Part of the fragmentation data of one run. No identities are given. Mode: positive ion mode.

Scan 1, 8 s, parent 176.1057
82.0532 29
86.0249 8
87.0453 5
88.0223 27
93.0459 9
93.0712 6
94.0536 15
95.0618 18
108.0699 19
119.0865 6
129.0711 4
131.0869 6
134.0715 33
135.0793 100
136.0845 6
147.0822 14
149.0609 5
149.0972 5
150.0565 5
153.0903 6
159.0814 5
161.0830 7
176.1055 73

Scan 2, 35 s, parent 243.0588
81.0704 10
83.0497 9
84.0452 8
85.0290 8
85.0403 9
86.0605 11
87.0446 11
95.0496 12
97.0653 8
99.0445 14
109.0651 13
112.0762 9
113.0348 8
113.9639 8
116.0706 12
127.0508 9
137.0599 10
138.0543 8
139.0756 8
144.1021 13
146.9738 10
152.0702 9
169.9901 10
179.0694 8
180.0648 7
182.0423 26
182.0800 8
184.0965 11
184.9900 26
197.1276 18
198.0754 15
198.1125 9
208.0968 8
226.1092 9
226.1453 7
243.0600 100

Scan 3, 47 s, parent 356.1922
84.0455 7
84.0819 6
85.0296 5
87.0451 6
89.0610 37
97.0661 5
102.0561 6
107.0505 5
115.0879 7
116.0720 9
117.0186 100
118.0224 6
123.0454 6
124.1015 4
133.0876 28
137.0611 6
178.0737 15
187.0299 5
205.0720 7
223.0798 5
224.0804 18
224.1069 4
239.1523 20
249.0453 6
249.0992 7
277.1062 6
286.1532 5
293.1259 6
311.1323 37
312.1418 5
315.0352 6
315.1140 5
339.1212 6
356.1957 10

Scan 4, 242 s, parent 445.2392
89.0602 10
133.0860 4
143.1176 5
273.1669 39
274.1703 6
345.1882 100
346.1915 19
445.2372 49

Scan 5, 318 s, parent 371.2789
79.0548 11
81.0705 51
83.0861 27
89.0602 10
93.0703 22
95.0860 58
97.0652 9
97.1016 14
107.0858 23
109.1015 36
111.0807 7
121.1013 33
123.1170 19
135.1168 31
137.1324 9
139.1117 7
141.1273 26
149.0961 7
149.1324 11
151.1481 7
153.1273 53
154.1308 8
169.1586 30
183.1379 97
184.1413 14
233.2262 14
243.2106 10
251.2367 46
252.2401 11
261.2211 17
268.2631 9
279.2315 53
280.2350 13
353.2683 85
354.2716 27
371.2772 100

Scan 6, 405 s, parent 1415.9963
81.0711 3
99.0818 3
115.0767 5
117.0926 10
157.1242 10
158.1263 4
507.0086 3
1018.3045 3
1415.9940 100

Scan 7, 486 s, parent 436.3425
149.0234 100
150.0279 12
167.0358 21
248.9037 4

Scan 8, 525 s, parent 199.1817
81.0708 6
83.0866 5
84.9609 4
88.9698 12
93.0712 10
95.0506 10
95.0866 4
99.0815 4
100.0761 20
107.9515 4
113.9649 5
125.0040 13
125.9625 12
128.9509 100
131.9757 9
135.9454 33
140.0470 21
146.9613 60
153.9559 24
155.9750 22
158.9612 35
176.9741 13
177.9567 20
194.9437 36
199.1810 31

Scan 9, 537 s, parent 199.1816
81.0710 9
88.9697 13
95.0506 11
100.0763 24
107.9517 4
113.9646 5
114.9723 4
123.0452 5
125.0040 14
125.9622 10
128.9509 100
131.9758 13
135.9456 35
140.0468 25
146.9614 77
153.9559 25
155.0719 9
155.9746 24
156.9842 8
158.9612 37
169.0507 4
176.9736 14
176.9852 4
177.9564 21
194.9435 25
199.1805 28

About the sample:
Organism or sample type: Homo sapiens
Acquired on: Q Exactive
Preparation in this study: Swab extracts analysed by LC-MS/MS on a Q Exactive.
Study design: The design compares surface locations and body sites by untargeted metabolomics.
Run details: area: left; material: skin swab
Study: MS Human habitat Group 3
